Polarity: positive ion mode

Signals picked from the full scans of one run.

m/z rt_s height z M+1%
633.599 1020 3.8e1 - -
619.588 1020 3.4e1 - -
273.167 1020 2.0e1 - -
542.452 1020 1.7e1 - -
623.626 1021 3.3e1 - -
535.492 1021 2.8e1 - -
570.590 1021 2.6e1 - -
953.602 1021 2.5e1 - -
498.509 1021 1.6e1 - -
655.598 1021 1.5e1 - -
357.259 1021 5.1e1 - -
536.504 1021 4.1e1 - -
583.595 1021 3.4e1 - -
952.586 1021 3.2e1 - -
489.325 1021 2.5e1 - -
631.592 1022 4.6e1 - -
692.701 1022 3.4e1 - -
528.416 1022 2.0e1 - -
527.542 1022 1.5e1 - -
689.496 1022 1.2e1 - -
975.545 1022 4.1e1 1 79
146.983 1022 3.8e1 - -
579.554 1023 4.6e1 - -
251.186 1023 4.1e1 - -
445.313 1023 3.8e1 - -
853.462 1023 3.6e1 - -
193.156 1023 3.3e1 - -
968.607 1023 2.7e1 - -
951.574 1023 2.5e1 - -
518.461 1023 2.3e1 - -
558.499 1023 1.8e1 - -
105.955 1023 1.3e1 - -
570.466 1023 3.2e1 - -
473.338 1023 2.9e1 - -
512.509 1023 2.8e1 - -
928.537 1023 2.4e1 - -
664.489 1023 2.0e1 - -
539.522 1024 3.8e1 - -
561.500 1024 3.5e1 - -
584.479 1024 2.5e1 - -
